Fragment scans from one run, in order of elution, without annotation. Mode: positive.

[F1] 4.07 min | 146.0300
77.043 33
89.038 65
90.046 70
91.056 999
92.055 90
92.061 47
103.055 49
105.074 41
117.059 451
117.066 112
118.057 89
118.065 191
119.082 33
128.052 111
130.063 30

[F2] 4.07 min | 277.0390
83.087 119
91.059 181
97.040 112
109.078 149
114.007 159
123.044 124
123.092 999
125.067 201
128.145 146
132.087 144
137.074 113
141.065 161
142.075 126
149.117 122
166.078 174
176.110 196
180.079 139
186.148 419
188.116 151
190.101 156
195.116 681
196.080 231
196.127 188
201.051 337
202.150 131
205.170 856
218.040 126
259.188 136

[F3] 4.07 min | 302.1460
83.083 71
110.101 65
111.058 137
112.111 999
112.118 314
114.094 65
119.092 84
139.084 71
169.078 73
199.085 60
203.070 112
203.081 104
205.133 60
220.078 77
220.100 77
220.124 186
229.094 82
238.073 84
243.124 66
248.177 63
256.130 90
257.091 60
259.158 96
267.149 70
272.160 85
274.192 93
284.152 121
285.206 163

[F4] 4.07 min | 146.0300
91.056 999
117.058 407
118.068 273
119.071 38
128.049 50
128.064 34

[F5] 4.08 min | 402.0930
112.107 126
112.114 90
121.031 70
131.056 80
142.056 93
148.044 82
149.023 999
152.069 70
156.105 106
171.087 160
196.064 115
207.067 916
207.166 77
208.067 64
214.767 132
224.067 74
231.086 144
240.205 78
243.161 72
247.096 100
259.193 67
279.137 72
304.091 88
304.115 110
320.172 65
327.134 83
358.135 72
385.082 74

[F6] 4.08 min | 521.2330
112.117 999
123.040 532
150.029 516
166.095 484
207.081 725
213.122 774
312.091 500
316.119 451
335.121 774
336.148 709
358.157 532
370.162 564
372.168 500
372.227 451
375.146 886
376.185 774
393.255 580
406.235 628
410.233 564
413.247 774
420.241 548
438.228 451
447.193 612
460.306 451
462.215 516
481.229 532
489.172 774
504.153 612

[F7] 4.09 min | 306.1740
83.084 32
83.090 90
110.066 32
112.039 42
112.113 999
130.058 35
149.026 34
167.080 31
175.009 44
179.078 40
188.115 39
193.159 38
202.146 211
206.122 31
224.130 123
224.144 40
225.028 56

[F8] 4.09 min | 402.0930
112.110 116
112.116 218
136.077 92
147.084 110
148.051 132
149.018 167
149.027 513
152.071 92
191.049 195
196.064 112
207.031 107
207.066 999
207.080 209
243.111 130
255.092 112
283.063 98
285.146 141
286.046 110
289.098 96
291.132 94
320.072 103
320.160 148
321.143 94
338.149 94
339.077 105
344.168 163
349.153 98
357.110 101

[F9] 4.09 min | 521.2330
131.128 263
207.116 236
242.078 333
246.142 762
251.133 236
266.099 298
277.121 263
353.014 298
354.062 447
354.685 236
356.267 236
363.102 543
376.059 999
378.240 272
379.098 289
396.051 263
401.149 386
404.183 324
406.311 482
407.269 307
434.229 254
437.158 648
441.264 342
447.220 254
451.148 368
457.193 631
464.144 245
504.255 333

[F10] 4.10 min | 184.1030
55.055 161
57.033 148
80.020 92
81.068 74
82.039 82
83.087 281
84.042 229
84.048 465
84.960 300
85.027 865
85.032 999
100.959 100
102.044 67
102.053 76
102.059 98
110.032 133
127.051 261
129.068 241
131.094 69
142.062 195
142.076 95
148.008 113
152.044 74
154.066 90
156.079 118
157.080 74
157.097 92
166.023 192

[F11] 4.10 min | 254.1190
79.056 36
112.113 58
117.075 48
121.027 63
121.033 59
128.064 168
129.070 74
144.087 30
149.024 448
155.053 82
156.082 249
172.077 999
173.073 33
173.081 32
173.098 35
181.072 34

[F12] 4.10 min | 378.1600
81.071 149
112.115 999
120.081 703
129.055 168
130.076 135
130.085 217
131.054 132
147.038 163
149.025 405
149.031 312
207.070 407
219.161 146
256.069 677
260.102 254
261.136 149
261.942 214
275.042 138
278.086 200
279.125 143
291.148 147
291.161 263
297.150 157
320.139 211
321.133 273
333.139 194
360.264 217
361.058 134
361.179 150

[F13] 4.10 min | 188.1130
91.059 498
115.051 115
115.057 91
116.069 89
117.024 122
118.068 209
119.088 202
120.091 127
128.059 141
129.071 139
131.088 181
132.063 65
137.060 77
142.071 338
143.090 84
144.052 127
144.082 134
145.071 104
145.091 390
146.102 70
147.106 321
158.103 189
159.048 75
159.084 127
160.113 999
170.099 82
172.115 100
174.117 84

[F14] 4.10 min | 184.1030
81.035 70
82.070 160
83.084 300
84.042 190
84.094 150
84.961 95
84.965 196
85.029 999
98.962 62
99.008 82
102.054 135
120.008 67
124.892 142
124.994 67
127.060 112
129.073 352
138.030 137
138.039 67
141.072 92
142.072 127
148.007 234
148.016 305
153.019 75
155.068 62
156.079 67
157.065 112
166.024 80
170.110 67

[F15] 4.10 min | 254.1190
121.030 64
128.063 75
129.072 79
149.024 345
155.056 31
156.079 57
156.092 42
172.077 999
173.077 103
173.088 47

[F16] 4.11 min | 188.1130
72.933 150
83.087 267
104.058 134
115.052 515
117.079 534
120.078 176
121.078 150
127.056 299
130.062 139
132.077 331
142.076 572
144.085 331
146.075 142
146.095 166
147.102 297
147.112 750
155.083 150
158.100 401
159.078 163
160.104 671
160.111 999
160.118 855
161.060 171
161.126 139
171.070 214
171.105 406
172.108 144
174.086 374

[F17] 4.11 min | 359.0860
112.113 999
118.066 129
128.061 151
129.073 398
131.051 187
153.068 165
155.051 245
165.066 231
181.067 202
183.039 140
183.081 210
199.076 129
209.060 494
210.059 131
211.077 182
213.053 136
227.070 210
237.053 545
238.058 316
243.061 134
243.090 272
255.060 536
255.070 945
256.065 354
259.074 136
261.087 145
267.104 151
283.062 174

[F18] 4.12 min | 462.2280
110.103 251
112.112 586
151.094 309
156.061 177
192.067 213
200.062 164
207.065 237
209.113 437
223.069 257
225.093 513
235.080 235
238.093 156
243.041 277
269.078 999
269.093 277
269.113 193
338.078 273
351.157 469
364.125 173
376.167 257
392.177 193
405.198 321
408.248 197
426.206 317
445.155 177
445.189 235
446.253 285
462.223 614

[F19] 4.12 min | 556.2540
128.056 211
132.072 188
164.116 280
207.062 245
208.128 228
225.130 177
229.056 160
264.834 188
274.008 160
282.188 320
297.225 154
311.187 251
344.161 245
352.054 194
355.173 240
376.225 234
391.149 314
410.873 188
436.044 206
441.220 160
446.184 166
450.273 171
459.230 999
512.279 188
538.141 457
538.710 228
539.323 223
544.072 177

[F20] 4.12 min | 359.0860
112.108 154
112.115 467
118.064 159
129.067 185
129.077 130
131.056 157
135.044 185
141.070 218
155.045 162
164.073 177
173.087 155
181.067 533
183.045 342
183.084 244
209.055 342
209.069 395
227.069 210
228.050 130
237.054 622
237.064 207
240.082 146
243.080 335
255.065 999
255.082 179
256.065 159
265.048 140
288.087 127
315.151 159

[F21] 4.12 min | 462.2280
110.100 437
111.098 196
112.109 186
112.116 292
149.022 144
207.060 156
223.076 118
252.060 166
253.093 416
257.108 116
269.077 999
269.090 191
270.077 137
277.104 122
286.128 122
296.047 125
305.135 125
351.161 941
362.140 138
365.207 144
380.166 213
380.180 382
381.134 144
405.177 185
416.259 296
417.213 128
445.187 153
445.257 203

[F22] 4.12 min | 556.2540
72.048 254
146.087 442
189.057 246
207.066 311
235.106 663
249.183 409
251.148 368
276.034 295
301.119 287
309.107 426
331.000 491
342.727 278
387.206 467
412.296 311
425.348 270
428.178 582
430.159 336
444.110 254
452.313 270
455.157 287
459.205 295
459.225 999
475.162 295
476.204 385
477.152 352
511.199 950
534.296 303
539.148 418

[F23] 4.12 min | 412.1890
101.120 221
112.114 916
149.023 193
161.068 239
166.098 204
207.064 225
208.101 187
213.203 365
235.086 334
239.153 230
265.237 248
266.110 200
266.709 217
273.086 278
283.193 208
300.265 207
300.281 187
312.132 260
330.134 712
331.131 395
331.141 632
335.075 204
352.197 230
378.335 421
394.178 274
394.320 239
395.295 356
396.324 999

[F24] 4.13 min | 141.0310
60.047 53
81.043 187
82.054 42
82.058 51
88.032 45
89.046 64
91.053 38
96.049 72
109.039 848
110.037 38
114.048 106
115.054 999
116.066 119
139.058 38

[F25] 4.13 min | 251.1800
109.101 48
112.111 48
112.116 32
123.081 48
135.081 56
135.090 49
140.108 467
141.113 31
149.026 280
152.108 311
153.115 51
169.100 49
169.134 999
170.136 57
193.008 30
193.015 70
251.182 37

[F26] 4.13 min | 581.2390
112.117 363
129.106 908
150.099 545
190.108 465
207.073 352
227.167 454
232.093 749
277.162 341
289.141 706
294.172 533
303.213 397
351.145 976
358.145 341
382.827 341
398.661 386
406.237 999
409.249 386
438.067 363
471.311 477
483.254 386
490.343 556
499.113 363
500.113 772
502.160 465
520.238 397
524.737 726
536.522 454
567.089 454

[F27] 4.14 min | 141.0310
57.046 62
64.027 51
81.046 198
82.049 112
82.053 41
96.058 57
100.078 64
100.957 51
109.041 999
115.049 317
115.057 653
116.061 51
125.051 51

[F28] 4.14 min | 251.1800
109.106 38
112.114 45
140.108 447
147.084 36
149.025 355
150.030 31
152.040 44
152.107 208
169.093 36
169.104 115
169.134 999
170.118 49
170.142 94
193.010 31
193.019 57

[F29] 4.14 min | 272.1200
91.056 104
105.035 230
107.069 130
111.044 999
111.054 157
121.067 111
123.116 104
129.071 116
145.079 125
145.089 120
146.091 93
147.049 104
147.091 125
155.019 100
155.091 154
167.109 146
167.116 146
171.077 167
173.063 141
173.073 113
174.054 155
174.061 132
181.072 171
181.128 95
191.055 93
191.083 144
191.095 141
207.006 102

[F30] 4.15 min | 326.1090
112.110 238
112.115 112
116.045 73
128.076 73
142.088 54
154.067 282
155.062 50
159.083 43
179.064 42
193.028 47
194.090 42
198.111 165
200.071 51
219.068 40
225.129 94
226.052 999
227.060 75
227.119 47
244.060 386
244.095 139
244.110 144
244.147 82
245.064 54
245.168 45
269.138 74
281.145 51
285.129 48
309.147 70

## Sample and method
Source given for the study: cover crops
Preparation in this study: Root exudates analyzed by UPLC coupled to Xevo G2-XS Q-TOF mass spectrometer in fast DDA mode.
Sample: material: root exudate
Project: CoverCrop RootExudates LCMS/MS DDA
Accession: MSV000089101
